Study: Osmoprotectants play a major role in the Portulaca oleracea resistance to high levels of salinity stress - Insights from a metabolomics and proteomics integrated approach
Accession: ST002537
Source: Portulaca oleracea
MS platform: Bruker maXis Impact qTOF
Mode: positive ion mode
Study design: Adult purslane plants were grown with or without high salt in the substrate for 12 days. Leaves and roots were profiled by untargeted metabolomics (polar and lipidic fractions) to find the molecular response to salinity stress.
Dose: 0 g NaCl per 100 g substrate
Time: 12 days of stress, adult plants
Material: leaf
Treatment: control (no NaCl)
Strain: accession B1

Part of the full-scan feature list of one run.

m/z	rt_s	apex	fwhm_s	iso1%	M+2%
191.0	1030	1.5e3	3	-	-
313.9	1031	1.4e3	3	-	-
167.0	1031	1.3e3	3	-	-
130.0	1031	1.4e3	2	-	-
225.1	1032	1.9e3	11	-	-
381.8	1032	1.3e3	3	-	-
228.0	1032	1.2e3	3	-	-
172.0	1032	2.5e3	6	-	-
145.5	1032	1.1e3	3	-	-
338.0	1033	2.7e3	12	-	-
200.0	1033	2.5e3	15	-	-
161.0	1033	2.2e3	17	-	-
426.8	1033	2.1e3	6	-	-
161.0	1033	1.7e3	17	-	-
112.0	1033	1.6e3	2	-	-
104.5	1033	2.5e3	20	-	-
282.9	1033	2.3e3	8	-	-
258.9	1033	1.5e3	2	-	-
176.0	1034	2.1e3	31	-	-
174.0	1034	1.5e3	3	-	-
184.0	1034	1.9e3	29	-	-
275.9	1034	1.8e3	8	-	-
81.5	1034	1.1e3	2	-	-
130.0	1035	1.5e3	9	-	-
194.1	1035	1.5e3	3	-	-
271.9	1035	1.6e3	2	-	-
147.0	1036	1.4e3	4	-	-
151.9	1036	2.1e3	4	-	-
190.0	1037	2.6e3	3	-	-
175.0	1037	2.5e3	4	-	-
313.9	1037	2.1e3	4	-	-
167.0	1037	2.1e3	3	-	-
185.0	1038	1.6e3	3	-	-
237.0	1038	1.4e3	8	-	-
103.1	1038	1.2e3	2	-	-
194.1	1038	1.8e3	24	-	-
196.0	1039	2.4e3	42	-	-
241.9	1040	2.9e3	8	-	-
231.9	1040	2.3e3	11	-	-
202.0	1041	1.9e3	11	-	-
185.0	1042	1.4e3	7	-	-
174.0	1042	2.2e3	25	-	-
275.9	1042	1.6e3	18	-	-
103.0	1042	1.3e3	3	-	-
118.9	1044	1.5e3	4	-	-
282.9	1044	1.6e3	11	-	-
471.8	1044	1.3e3	6	-	-
287.9	1045	2.0e3	12	-	-
103.1	1045	1.6e3	5	-	-
237.0	1045	1.4e3	4	-	-
145.5	1045	1.3e3	2	-	-
264.9	1046	2.4e3	16	-	-
408.8	1046	1.5e3	4	-	-
200.0	1046	2.0e3	14	-	-
119.0	1046	1.7e3	13	-	-
246.9	1047	1.8e3	7	-	-
426.8	1048	1.9e3	20	-	-
179.0	1049	1.9e3	17	-	-
280.9	1049	1.6e3	13	-	-
103.1	1049	1.4e3	3	-	-
237.0	1049	1.3e3	2	-	-
94.0	1050	2.3e3	8	-	-
96.5	1051	2.1e3	27	-	-
103.1	1053	1.4e3	3	-	-
149.0	1054	2.0e3	21	-	-
115.0	1054	1.5e3	6	-	-
119.1	1054	1.4e3	13	-	-
98.0	1055	2.5e3	14	-	-
149.0	1055	1.7e3	19	-	-
141.0	1055	1.4e3	4	-	-
140.0	1059	1.4e3	2	-	-
97.5	1060	1.7e3	6	-	-
154.0	1061	1.1e3	3	-	-
94.0	1061	1.2e3	5	-	-
149.0	1062	1.8e3	6	-	-
119.1	1062	1.6e3	5	-	-
295.9	1062	1.3e3	4	-	-
426.8	1063	1.2e3	4	-	-
179.0	1064	1.4e3	5	-	-
131.0	1064	2.6e3	13	-	-
176.0	1067	1.4e3	4	-	-
174.0	1067	1.6e3	3	-	-
103.1	1069	1.8e3	15	-	-
196.0	1070	1.8e3	2	-	-
98.0	1071	1.6e3	6	-	-
119.1	1072	1.5e3	6	-	-
105.0	1075	1.4e3	6	-	-
99.0	1075	1.1e3	3	-	-
99.5	1077	1.7e3	5	-	-
96.5	1078	1.7e3	6	-	-
87.5	1081	1.7e3	2	-	-
119.1	1081	1.9e3	11	-	-
196.0	1083	1.0e3	2	-	-
149.0	1087	2.3e3	64	-	-
105.0	1090	1.9e3	14	-	-
187.0	1091	1.2e3	4	-	-
105.0	1093	2.1e3	5	-	-
108.5	1093	1.7e3	4	-	-
135.9	1093	1.6e3	25	-	-
131.0	1093	1.5e3	6	-	-
103.1	1093	2.2e3	37	-	-
119.1	1095	1.8e3	4	-	-
119.1	1097	1.4e3	2	-	-
95.5	1101	1.2e3	2	-	-
119.1	1102	1.7e3	6	-	-
131.0	1103	1.3e3	2	-	-
96.5	1104	1.9e3	30	-	-
102.1	1105	1.4e3	2	-	-
107.0	1107	1.6e3	4	-	-
102.1	1108	1.8e3	16	-	-
119.1	1113	1.1e3	2	-	-
107.0	1114	1.5e3	4	-	-
96.5	1115	1.7e3	4	-	-
132.0	1121	1.9e3	9	-	-
119.1	1121	1.9e3	23	-	-
97.0	1121	1.7e3	5	-	-
107.0	1122	1.5e3	5	-	-
103.1	1122	2.0e3	17	-	-
135.9	1123	1.5e3	6	-	-
96.5	1125	1.9e3	5	-	-
131.0	1126	1.3e3	5	-	-
114.0	1127	1.5e3	4	-	-
97.0	1127	1.5e3	5	-	-
97.0	1133	1.8e3	1	-	-
119.1	1141	1.5e3	3	-	-
102.1	1141	1.8e3	8	-	-
114.0	1141	1.5e3	10	-	-
205.0	1141	1.6e3	4	-	-
96.5	1143	1.5e3	18	-	-
205.0	1146	1.5e3	6	-	-
201.0	1146	1.2e3	5	-	-
119.1	1146	1.7e3	6	-	-
96.5	1148	1.4e3	3	-	-
102.1	1158	1.3e3	4	-	-
205.0	1162	1.7e3	16	-	-
96.5	1166	1.6e3	7	-	-
175.0	1168	1.5e3	5	-	-
119.1	1169	1.9e3	10	-	-
96.5	1173	1.8e3	18	-	-
105.0	1177	2.1e3	76	-	-
238.0	1178	1.3e3	20	-	-
119.1	1182	1.5e3	5	-	-
236.0	1190	1.8e3	29	-	-
96.5	1191	1.4e3	2	-	-
96.5	1194	1.5e3	3	-	-
102.1	1195	1.1e3	1	-	-
96.5	1204	1.6e3	4	-	-
